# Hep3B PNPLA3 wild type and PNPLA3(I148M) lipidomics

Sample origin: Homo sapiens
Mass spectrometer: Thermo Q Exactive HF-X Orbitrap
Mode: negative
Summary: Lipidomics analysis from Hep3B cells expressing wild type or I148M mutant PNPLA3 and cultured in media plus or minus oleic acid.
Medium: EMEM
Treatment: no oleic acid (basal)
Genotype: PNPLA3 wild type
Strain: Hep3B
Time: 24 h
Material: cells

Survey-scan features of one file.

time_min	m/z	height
0.88	213.0149	6.2e4
0.88	362.9408	5.1e4
0.88	792.8599	4.8e4
0.88	249.0225	4.0e4
0.89	248.9020	1.2e5
0.89	219.0486	3.8e4
0.92	242.9432	1.7e5
0.92	251.0958	8.6e4
0.92	259.0974	4.6e4
0.92	224.8798	4.1e4
0.94	238.0718	1.1e5
0.94	222.8778	9.4e4
0.94	333.1131	6.5e4
0.94	219.8782	5.7e4
0.94	220.8770	5.3e4
0.94	351.1238	5.1e4
0.94	216.8792	4.8e4
0.94	205.0327	4.2e4
0.96	447.1341	2.2e5
0.96	227.0710	1.8e5
0.96	543.0729	1.4e5
0.96	211.0971	9.4e4
0.96	419.1111	7.6e4
0.96	357.0550	6.7e4
0.96	623.2437	6.6e4
0.96	525.1529	5.9e4
0.96	335.1288	4.1e4
0.96	643.0956	3.9e4
0.97	305.1182	3.3e5
0.97	411.1601	2.1e5
0.97	242.1759	2.0e5
0.97	517.2019	1.1e5
0.97	299.0262	6.6e4
0.97	225.0073	3.9e4
0.99	922.4808	1.1e5
0.99	329.2332	5.5e4
0.99	473.1815	5.1e4
1.02	295.1549	1.1e5
1.04	445.1865	4.6e4
1.05	491.1921	1.4e5
1.05	431.0297	4.6e4
1.07	353.2334	5.0e4
1.07	679.1355	3.7e4
1.08	505.0486	2.7e5
1.08	423.1635	1.0e5
1.08	373.0450	7.4e4
1.08	258.0770	5.1e4
1.10	401.1791	4.2e4
1.11	365.1069	3.9e4
1.13	212.8813	1.2e5
1.13	224.8030	4.6e4
1.13	407.1686	4.3e4
1.14	293.1758	3.8e5
1.14	210.8836	1.7e5
1.14	236.1051	7.1e4
1.14	459.2024	4.2e4
1.16	297.1528	2.2e5
1.16	579.0672	2.0e5
1.16	239.1285	1.6e5
1.16	271.0159	9.9e4
1.16	239.0669	5.4e4
1.17	221.1544	4.9e4
1.21	242.0819	1.5e5
1.21	376.0674	6.2e4
1.22	262.0747	5.0e4
1.24	387.2864	1.9e5
1.24	499.1717	4.7e4
1.27	309.1740	3.9e5
1.27	308.0749	5.3e4
1.27	243.1598	4.5e4
1.32	267.1437	5.7e4
1.32	653.0862	4.6e4
1.33	293.1394	6.3e4
1.35	353.2002	2.1e5
1.35	388.1553	1.9e5
1.35	502.1483	9.0e4
1.40	394.2960	3.7e4
1.49	325.1841	3.7e5
1.49	294.1824	3.8e4
1.51	279.1635	5.0e4
1.53	586.3150	5.7e4
1.57	498.2624	1.0e5
1.57	619.2887	8.7e4
1.57	481.2572	4.3e4
1.62	353.2003	3.1e5
1.62	415.3177	7.2e4
1.62	221.1543	5.3e4
1.71	397.2263	1.7e5
1.75	391.2853	1.5e5
1.75	441.2525	1.1e5
1.75	452.2782	5.3e4
1.77	339.1997	2.0e5
1.77	424.2468	1.0e5
1.77	437.2906	4.6e4
1.77	557.2885	4.2e4
1.78	612.3304	1.1e5
1.78	485.2789	5.6e4
1.86	588.3305	1.9e5
1.86	478.2937	6.4e4
1.86	250.1446	6.0e4
1.89	450.2624	2.3e5
1.89	727.1051	4.0e4
1.92	564.3305	1.1e5
1.94	552.2730	1.6e5
1.96	471.2667	1.0e5
1.96	476.2781	8.9e4
1.96	557.2884	4.2e4
1.97	353.2121	4.2e4
2.02	526.2934	5.1e4
2.05	528.2730	1.2e5
2.07	483.2727	1.9e5
2.07	264.1605	5.4e4
2.10	526.3147	1.9e5
2.13	438.2624	4.8e4
2.15	337.2053	1.7e5
2.18	597.3045	5.0e4
2.21	502.2938	4.8e4
2.24	552.3306	9.4e4
2.24	451.1255	7.3e4
2.27	464.2779	6.5e4
2.32	590.3464	5.0e4
2.36	381.2316	1.2e5
2.44	699.3805	6.5e4
2.44	381.1954	5.9e4
2.46	473.2823	3.8e5
2.46	495.1881	2.9e5
2.49	425.2577	9.5e4
2.50	297.0590	4.2e4
2.50	212.9644	3.7e4
2.52	378.9182	4.7e4
2.53	214.4061	1.0e5
2.53	275.0761	9.2e4
2.53	540.3682	8.5e4
2.53	801.1242	4.8e4
2.53	304.9138	4.7e4
2.53	271.2277	4.0e4
2.55	1035.6633	1.1e5
2.55	676.3055	6.8e4
2.55	540.0897	4.7e4
2.55	544.0099	4.4e4
2.56	214.4094	1.1e5
2.56	384.9350	8.2e4
2.56	540.5620	6.9e4
2.56	670.2884	5.6e4
2.56	540.1090	4.9e4
2.56	469.2839	4.8e4
2.58	608.3179	2.8e5
2.58	256.9549	5.0e4
2.59	255.2327	1.3e5
2.59	947.6105	8.4e4
2.59	744.2929	5.4e4
2.59	302.8303	5.0e4
2.61	520.2651	1.5e5
2.61	401.0823	5.6e4
2.61	536.6881	4.5e4
2.62	299.9188	1.9e5
2.62	321.2102	1.4e5
2.62	588.2527	4.3e4
2.64	249.9634	1.4e5
2.64	515.2622	1.3e5
2.64	210.9686	7.4e4
2.64	233.9302	6.4e4
2.64	373.2596	5.8e4
2.64	980.6691	5.4e4
2.65	387.1026	5.7e4
2.65	447.2750	5.2e4
2.65	285.2070	4.1e4
2.68	207.0882	5.4e4
2.68	264.9342	4.2e4
2.70	641.3774	2.6e5
2.70	441.2465	9.0e4
2.70	1101.7803	6.6e4
2.70	348.9538	5.8e4
2.71	507.3278	1.4e5
2.71	709.3649	8.1e4
2.71	573.1317	6.1e4
2.71	407.1685	5.5e4
2.71	777.3521	5.0e4
2.73	232.9862	2.4e5
2.73	512.3627	1.0e5
2.73	634.3335	8.6e4
2.73	703.3479	7.3e4
2.73	423.2751	6.9e4
2.73	569.4100	5.0e4
2.73	359.0706	4.8e4
2.73	567.3238	4.6e4
2.73	212.9642	4.6e4
2.73	256.9547	4.6e4
2.73	594.3420	4.4e4
2.74	214.4070	1.2e5
2.74	288.2925	6.9e4
2.76	506.3247	3.5e5
2.76	553.3247	1.5e5
2.76	638.3669	6.7e4
2.76	430.0686	4.5e4
2.77	344.9790	5.2e4
2.77	550.3148	4.8e4
2.77	281.2484	4.0e4
2.77	295.2275	3.8e4
2.79	492.2657	4.3e4
2.79	555.1543	4.0e4
2.81	546.2807	1.0e5
2.82	413.2461	4.5e4
2.82	262.0747	3.9e4
2.84	491.2621	1.5e5
2.84	506.2888	3.7e4
2.95	339.2327	5.1e4
2.96	576.3306	4.4e4
3.03	524.3355	1.1e5
3.09	436.2831	1.1e5
3.11	599.3201	2.6e5
3.11	666.3989	4.0e4
3.14	511.3039	6.2e4
3.15	526.3513	1.1e5
3.19	438.2989	4.8e4
3.20	494.3252	4.9e4
3.23	271.2278	1.1e5
3.25	466.2935	3.1e5
3.27	697.3570	3.8e4
3.31	664.4194	5.1e4
3.34	580.3620	7.6e4
3.37	492.3096	6.7e4
3.46	327.2328	1.9e5
3.49	297.2433	5.6e4
3.60	555.1549	5.5e4
3.66	253.2171	4.8e4
3.66	514.8929	3.7e4
3.68	353.1425	4.2e4
3.69	446.9055	3.7e4
3.77	303.2328	1.3e5
3.82	443.2624	7.0e4
3.82	228.9054	5.0e4
3.82	375.2750	4.4e4
3.83	694.4302	2.5e5
3.89	720.4459	7.2e4
3.89	280.9828	3.7e4
3.96	555.1546	5.8e4
3.96	568.1055	5.5e4
3.96	387.1031	4.3e4
3.96	256.9548	4.2e4
3.96	606.3779	3.7e4
3.97	636.3493	2.9e5
3.97	1091.7249	1.0e5
3.97	564.4333	5.7e4
3.97	840.3111	4.6e4
3.99	299.9187	1.3e5
3.99	704.3367	9.2e4
3.99	348.9538	6.9e4
3.99	568.1169	6.3e4
3.99	698.3199	6.1e4
3.99	572.3323	4.4e4
3.99	215.1282	4.2e4
4.00	249.9635	2.0e5
4.00	271.0159	2.0e5
4.00	214.4080	1.2e5
4.00	594.3425	5.2e4
4.00	407.1685	4.7e4
4.02	772.3240	7.0e4
4.02	207.0883	5.2e4
4.02	766.3064	5.1e4
4.03	232.9862	3.2e5
4.03	469.2778	2.6e5
4.03	834.2940	4.8e4
4.05	212.9787	3.7e5
4.05	401.2905	2.0e5
4.05	384.9351	1.7e5
4.05	1003.6721	9.6e4
4.05	616.2839	9.2e4
4.05	610.2664	7.8e4
4.05	684.2715	5.7e4
4.05	344.9790	4.8e4
4.05	483.3926	4.4e4
4.05	373.0478	4.1e4
4.05	430.0686	4.0e4
4.05	678.2543	4.0e4
4.05	359.0706	3.7e4
4.06	548.2969	2.5e5
4.06	214.4048	1.1e5
4.06	283.2642	1.1e5
4.06	264.9343	6.5e4
4.06	961.6261	6.2e4
4.06	207.9307	4.6e4
4.08	368.9614	4.8e4
4.10	632.3932	4.6e4
4.10	534.3563	4.0e4
4.30	578.3461	5.6e4
4.32	828.4058	4.0e4
4.72	552.3672	6.3e4
4.78	464.3143	2.3e5
4.81	722.4617	4.1e4
4.94	554.3825	8.6e4
4.94	466.3302	5.1e4
4.95	582.3775	1.7e5
4.95	299.2590	5.9e4
5.00	494.3252	7.9e4
5.16	635.4166	9.3e4
5.20	348.9540	5.3e4
5.26	355.1581	1.1e5
5.26	400.1556	5.5e4
5.28	255.2327	2.1e5
5.28	293.1757	1.7e5
5.28	310.9309	9.1e4
5.28	520.9098	8.7e4
5.28	371.1530	5.0e4
5.29	747.6170	1.7e5
5.29	316.9476	1.6e5
5.29	514.8927	8.5e4
5.29	744.5984	4.5e4
5.29	385.9384	4.1e4
5.29	301.2382	4.1e4
5.29	333.0952	4.0e4
5.31	736.5850	1.1e5
5.31	368.9613	9.8e4
5.31	214.4063	6.2e4
5.31	344.9788	4.9e4
5.31	508.8758	4.5e4
5.32	221.1543	4.6e4
5.32	576.8634	4.2e4
5.32	372.9013	4.0e4
5.34	378.9182	1.1e5
5.34	582.8803	6.0e4
5.34	759.5914	4.0e4
5.37	232.9862	2.6e5
5.37	742.6317	1.9e5
5.38	212.9787	3.4e5
5.38	758.5874	6.0e4
5.38	738.5824	4.2e4
5.38	650.8679	3.7e4
5.40	264.9342	1.0e5
5.41	726.6449	2.3e5
5.41	839.6187	1.4e5
5.41	795.6354	1.1e5
5.41	816.6073	1.1e5
5.41	764.6068	1.0e5
5.41	207.0882	7.2e4
5.41	743.5946	7.0e4
5.41	829.5926	4.8e4
5.41	236.1051	4.1e4
5.43	271.0159	2.1e5
5.43	327.2537	1.1e5
5.43	452.9226	7.8e4
5.43	397.1685	7.3e4
5.43	409.3109	6.0e4
5.43	637.4322	5.0e4
5.43	269.2122	4.3e4
5.43	362.9415	4.2e4
5.43	349.2360	3.8e4
5.44	381.1737	1.7e5
5.44	811.5820	1.5e5
5.44	242.9432	1.1e5
5.44	473.2822	1.0e5
5.44	446.9054	9.7e4
5.44	481.3319	9.7e4
5.44	715.6128	7.5e4
5.44	294.9503	6.6e4
5.44	210.8835	6.3e4
5.44	748.6193	4.4e4
5.44	407.1685	4.3e4
5.44	588.8977	3.8e4
5.44	294.1794	3.8e4
5.46	735.5817	2.3e5
5.46	737.5800	1.1e5
5.46	426.1714	9.1e4
5.46	743.6352	9.0e4
5.46	304.9139	6.0e4
5.46	212.8813	5.7e4
5.46	300.9750	5.5e4
5.46	440.8886	5.3e4
5.46	760.5853	5.0e4
5.46	239.0921	4.0e4
5.48	357.2799	5.9e4
5.93	601.2788	4.4e4
5.95	533.2917	6.6e4
5.99	622.4089	6.5e4
6.06	596.3932	2.2e5
6.06	534.3564	1.6e5
6.10	508.3405	2.6e5
6.19	859.5874	2.3e5
6.21	811.5819	9.2e4
6.21	738.5829	4.0e4
6.22	727.6482	3.8e4
6.24	715.6127	7.3e4
6.25	742.6317	1.3e5
6.25	446.3764	1.0e5
6.25	839.6187	7.1e4
6.30	467.2139	5.4e4
6.30	581.2071	4.1e4
6.39	797.1656	5.3e4
6.39	729.1782	3.7e4
6.42	407.2473	7.0e4
6.50	214.4052	4.1e4
6.52	735.5816	2.3e5
6.52	743.5947	7.5e4
6.58	727.6482	4.1e4
6.78	431.3163	4.5e4
6.80	548.3721	4.1e4
6.88	494.3621	1.0e5
6.91	582.4139	7.0e4
7.00	839.4870	8.9e4
7.04	409.3110	5.9e4
